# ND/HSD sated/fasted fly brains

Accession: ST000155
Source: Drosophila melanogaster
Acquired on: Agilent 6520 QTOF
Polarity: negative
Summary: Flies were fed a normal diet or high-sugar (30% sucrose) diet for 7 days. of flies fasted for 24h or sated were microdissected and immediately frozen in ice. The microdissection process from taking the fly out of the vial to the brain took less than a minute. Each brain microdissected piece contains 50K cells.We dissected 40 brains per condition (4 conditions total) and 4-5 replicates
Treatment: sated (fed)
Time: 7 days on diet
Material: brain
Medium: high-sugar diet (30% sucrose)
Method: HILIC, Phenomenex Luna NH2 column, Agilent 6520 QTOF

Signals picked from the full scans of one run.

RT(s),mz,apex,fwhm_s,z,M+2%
782,451.980,8.2e2,20,-,-
782,227.200,7.5e2,28,-,-
783,446.959,8.5e2,4,-,-
783,533.977,8.2e2,9,-,-
783,346.933,8.0e2,9,-,-
783,470.928,7.8e2,9,-,-
783,322.964,7.5e2,18,-,-
784,474.938,2.1e3,35,-,-
785,442.987,9.8e2,11,-,-
785,1034.994,8.3e2,17,-,-
786,294.900,2.2e3,7,-,-
786,446.951,8.9e2,27,-,-
786,680.957,8.7e2,6,-,-
786,562.816,8.4e2,11,-,-
786,354.956,7.9e2,18,-,-
787,548.947,1.3e3,24,-,-
787,402.903,1.1e3,12,-,-
787,435.949,7.9e2,29,-,-
787,380.926,7.6e2,5,-,-
788,384.950,1.8e3,38,-,-
788,320.974,1.6e3,27,-,-
789,99.006,1.5e3,56,-,-
790,262.941,1.8e3,29,-,-
790,330.992,9.1e2,31,-,-
790,180.945,7.8e2,7,-,-
791,534.816,1.1e3,18,-,-
791,440.877,1.1e3,10,-,-
792,344.950,2.4e3,12,-,-
792,369.980,9.4e2,8,-,-
792,516.849,8.5e2,8,-,-
792,486.888,8.1e2,7,-,-
793,358.944,2.0e3,62,-,-
793,136.936,1.4e3,24,-,-
793,354.860,1.0e3,49,-,-
793,416.893,1.0e3,11,-,-
793,594.804,9.7e2,21,-,-
793,490.917,8.6e2,15,-,-
793,458.827,7.8e2,12,-,-
794,154.061,2.0e3,51,-,-
794,286.904,1.6e3,19,-,-
794,652.843,8.3e2,10,-,-
795,283.263,1.2e3,79,-,-
795,392.863,8.5e2,9,-,-
796,490.907,9.3e2,11,-,-
796,258.926,8.6e2,21,-,-
797,376.905,1.8e3,50,-,-
798,164.975,1.5e3,17,-,-
799,352.862,2.0e3,72,-,-
799,546.830,9.2e2,17,-,-
799,568.883,8.1e2,10,-,-
800,276.942,2.2e3,86,-,-
800,512.832,9.0e2,39,-,-
801,508.989,1.3e3,8,-,-
801,217.002,1.1e3,16,-,-
801,614.978,8.4e2,7,-,-
802,156.952,1.1e3,12,-,-
802,326.910,8.9e2,31,-,-
802,528.808,8.4e2,27,-,-
803,824.727,8.2e2,32,-,-
804,456.836,1.0e3,30,-,-
804,556.803,8.6e2,10,-,-
804,540.829,8.4e2,11,-,-
804,562.810,8.0e2,11,-,-
804,662.757,7.6e2,12,-,-
805,176.044,9.4e2,52,-,-
805,353.946,7.7e2,22,-,-
806,302.948,2.0e3,45,-,-
806,178.981,1.1e3,50,-,-
807,310.931,2.5e3,39,-,-
807,1002.921,1.4e3,21,-,-
807,968.008,1.0e3,6,-,-
808,180.947,1.4e3,42,-,-
808,408.911,8.4e2,36,-,-
809,450.831,9.8e2,36,-,-
809,540.820,9.2e2,32,-,-
809,508.953,8.8e2,5,-,-
809,578.781,8.2e2,21,-,-
809,464.894,7.6e2,9,-,-
810,344.950,2.2e3,12,-,-
810,340.986,1.2e3,5,-,-
810,534.811,1.0e3,25,-,-
810,156.988,9.5e2,38,-,-
810,458.830,9.2e2,31,-,-
811,157.123,2.0e3,110,-,-
811,336.907,1.0e3,12,-,-
811,612.795,9.4e2,35,-,-
811,440.947,8.8e2,11,-,-
811,298.923,8.6e2,9,-,-
811,174.955,7.7e2,7,-,-
812,334.895,2.7e3,56,-,-
812,434.859,1.2e3,77,-,-
812,451.086,1.0e3,44,-,-
812,162.961,9.0e2,18,-,-
812,416.894,8.0e2,22,-,-
813,94.981,1.8e3,105,-,-
813,562.800,8.2e2,29,-,-
813,280.901,7.6e2,7,-,-
814,164.972,1.6e3,26,-,-
815,392.860,1.0e3,40,-,-
816,400.868,2.6e3,59,-,-
816,328.893,1.4e3,24,-,-
816,177.984,1.3e3,97,-,-
816,426.954,1.2e3,4,-,-
816,532.977,8.6e2,4,-,-
817,427.014,1.5e3,16,-,-
819,238.898,7.8e2,12,-,-
820,344.953,1.5e3,14,-,-
820,238.957,1.0e3,6,-,-
821,255.107,1.4e3,21,-,-
821,344.866,9.3e2,63,-,-
821,277.089,7.6e2,15,-,-
821,384.868,7.5e2,5,-,-
822,362.972,1.1e3,22,-,-
822,257.044,7.8e2,5,-,-
823,246.898,1.8e3,74,-,-
823,230.924,1.5e3,94,-,-
824,340.987,8.7e2,12,-,-
825,228.931,3.1e3,96,-,-
826,286.902,1.8e3,42,-,-
826,326.906,7.8e2,10,-,-
827,254.959,2.9e3,86,-,-
827,440.868,1.1e3,26,-,-
828,217.004,1.0e3,24,-,-
830,176.929,1.3e3,10,-,-
832,232.925,2.9e3,68,-,-
832,450.970,8.0e2,7,-,-
833,350.868,1.6e3,85,-,-
833,248.974,1.5e3,69,-,-
833,336.904,1.0e3,21,-,-
833,233.050,8.2e2,17,-,-
833,288.897,8.0e2,42,-,-
833,178.059,7.8e2,37,-,-
834,207.069,2.4e3,74,-,-
834,416.841,1.2e3,17,-,-
835,304.931,1.0e3,19,-,-
835,178.983,8.1e2,9,-,-
836,217.001,9.8e2,9,-,-
837,310.883,1.6e3,12,-,-
838,255.232,1.6e3,90,1,-
838,258.986,1.4e3,45,-,-
838,255.106,1.4e3,34,-,-
838,238.901,1.1e3,35,-,-
838,434.853,1.0e3,21,-,-
839,310.879,1.9e3,14,-,-
839,176.927,1.2e3,73,-,-
840,195.085,1.6e3,35,-,-
840,456.838,1.2e3,33,-,-
840,220.942,1.0e3,10,-,-
840,328.896,7.8e2,21,-,-
841,286.906,1.6e3,6,-,-
841,993.002,8.2e2,14,-,-
841,384.949,8.0e2,21,-,-
842,368.974,1.3e3,21,-,-
842,214.931,9.8e2,10,-,-
843,171.138,1.0e3,60,-,-
845,989.980,1.8e3,14,2,-
847,978.986,2.7e3,15,2,-
847,198.964,2.7e3,42,-,-
849,1000.952,1.5e3,16,-,-
849,214.934,8.9e2,19,-,-
850,1001.472,9.4e2,15,-,-
851,195.080,1.6e3,5,-,-
852,180.949,1.0e3,11,-,-
853,345.011,1.1e3,15,-,-
853,336.902,1.1e3,66,-,-
853,178.981,7.7e2,27,-,-
854,1041.042,1.8e3,4,-,-
854,966.478,1.1e3,13,-,-
854,986.954,1.1e3,9,2,-
854,1002.924,1.0e3,38,-,-
855,964.970,2.7e3,14,2,-
856,248.973,1.2e3,18,-,-
856,987.963,9.2e2,13,-,-
856,217.004,9.0e2,28,-,-
857,131.082,1.9e3,73,-,-
857,975.963,1.8e3,13,2,-
857,314.923,8.3e2,7,-,-
858,352.867,9.8e2,14,-,-
858,366.843,7.9e2,14,-,-
859,180.944,9.6e2,7,-,-
861,310.880,2.0e3,20,-,-
862,416.841,9.9e2,32,-,-
865,174.953,1.7e3,13,-,-
865,973.962,7.7e2,11,-,-
866,195.083,1.6e3,24,-,-
866,204.966,1.6e3,19,-,-
866,950.955,9.4e2,14,2,-
866,258.922,8.3e2,24,-,-
867,238.899,9.4e2,41,-,-
871,164.970,1.2e3,36,-,-
872,254.958,3.0e3,47,-,-
872,162.959,7.8e2,16,-,-
873,248.972,1.9e3,27,-,-
873,292.897,1.2e3,49,-,-
873,301.052,8.0e2,13,-,-
873,233.925,7.9e2,10,-,-
875,156.952,2.8e3,70,-,-
875,270.936,1.9e3,10,-,-
875,286.905,1.7e3,44,-,-
875,283.263,1.0e3,27,-,-
